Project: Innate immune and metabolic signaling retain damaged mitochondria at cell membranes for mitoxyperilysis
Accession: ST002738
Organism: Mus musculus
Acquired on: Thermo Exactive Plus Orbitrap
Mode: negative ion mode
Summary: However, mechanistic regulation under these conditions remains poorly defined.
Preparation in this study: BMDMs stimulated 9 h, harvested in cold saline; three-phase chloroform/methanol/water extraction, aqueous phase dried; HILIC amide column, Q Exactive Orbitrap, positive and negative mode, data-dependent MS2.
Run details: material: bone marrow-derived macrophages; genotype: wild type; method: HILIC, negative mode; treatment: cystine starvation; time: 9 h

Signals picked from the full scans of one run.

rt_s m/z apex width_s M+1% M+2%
1260 474.170 1.1e5 10 - -
1260 242.151 6.0e4 42 - -
1260 191.067 5.2e4 94 - -
1260 341.144 4.3e4 12 - -
1263 560.695 4.5e5 10 46 -
1263 554.653 4.4e4 12 - -
1265 638.206 7.2e4 10 - -
1265 688.731 5.5e4 10 71 -
1265 813.271 3.6e4 20 - -
1268 438.173 2.7e5 15 17 -
1268 590.723 6.2e4 12 51 -
1268 555.697 4.2e4 10 - -
1270 560.713 3.3e5 17 49 -
1270 827.086 1.1e5 10 115 -
1270 208.935 1.0e5 65 - -
1270 584.155 5.9e4 10 - -
1273 160.842 1.2e5 30 - -
1273 556.196 8.0e4 15 52 -
1273 505.172 4.1e4 15 38 -
1275 483.675 9.9e4 7 - -
1278 671.264 1.5e5 8 - -
1278 657.249 7.8e4 10 - -
1278 662.253 3.7e4 10 - -
1280 306.077 8.2e5 90 8 -
1280 94.981 4.1e5 80 - -
1280 575.700 3.4e5 10 51 -
1280 196.994 2.9e5 32 - -
1280 790.065 1.9e5 10 - -
1280 790.233 1.5e5 8 - -
1280 293.176 1.1e5 107 - -
1280 111.009 1.0e5 87 - -
1280 313.188 8.6e4 12 - -
1280 768.556 7.6e4 10 - -
1280 410.178 6.4e4 10 - -
1280 132.030 5.7e4 90 - -
1280 310.163 4.5e4 25 - -
1280 840.629 3.5e4 13 144 -
1283 465.670 3.5e5 10 - -
1283 116.929 1.9e5 92 - -
1283 495.680 1.5e5 10 - -
1283 146.046 1.5e5 95 - -
1283 584.268 1.3e5 12 23 -
1283 220.971 8.7e4 110 - -
1283 648.748 8.0e4 12 68 -
1283 768.722 7.1e4 10 - -
1285 767.250 1.1e6 13 31 9
1285 568.692 3.5e5 10 47 -
1285 160.062 2.3e5 13 - -
1285 100.040 8.1e4 13 - -
1285 330.178 6.0e4 15 - -
1285 451.205 5.2e4 10 - -
1285 413.130 4.3e4 10 - -
1285 555.206 3.8e4 10 - -
1288 554.695 2.2e5 13 42 -
1288 620.717 1.9e5 10 - -
1288 635.681 1.9e5 10 - -
1288 868.298 1.7e5 13 41 -
1288 463.654 9.6e4 13 - -
1288 728.749 9.3e4 10 - -
1288 636.183 7.2e4 10 - -
1288 585.156 6.6e4 10 - -
1288 649.231 4.2e4 8 - -
1290 230.126 5.0e5 17 7 -
1290 600.226 1.2e5 10 - -
1293 508.179 8.5e4 17 57 -
1293 656.235 4.5e4 12 - -
1295 174.947 3.1e5 125 - -
1298 641.740 1.1e6 10 58 -
1298 488.673 4.7e5 10 42 -
1298 484.659 2.1e5 10 44 -
1298 716.708 1.6e5 10 66 -
1298 454.648 1.3e5 12 42 -
1298 514.669 9.5e4 12 - -
1298 475.653 9.4e4 10 - -
1298 565.194 9.1e4 10 44 -
1298 505.664 6.0e4 22 - -
1300 284.123 1.8e5 15 - -
1300 282.157 1.2e5 22 16 -
1300 145.098 6.6e4 15 - -
1300 158.130 6.5e4 15 - -
1300 184.986 4.3e4 45 - -
1300 260.078 4.3e4 17 - -
1300 203.117 4.0e4 15 - -
1303 586.199 7.0e4 10 - -
1303 637.225 5.5e4 10 - -
1305 635.722 2.8e5 10 38 -
1305 380.168 2.7e5 10 - -
1305 534.691 1.4e5 10 - -
1308 546.696 1.3e5 10 - -
1308 299.172 6.9e4 15 - -
1308 76.970 4.5e4 107 - -
1310 533.191 7.4e5 8 51 -
1310 166.984 4.1e5 167 - -
1310 416.184 2.2e5 8 - -
1310 531.140 1.1e5 8 - -
1310 316.162 7.5e4 13 - -
1310 306.960 7.0e4 201 - -
1310 833.379 6.3e4 8 - -
1310 246.939 6.2e4 179 - -
1310 184.062 3.8e4 13 - -
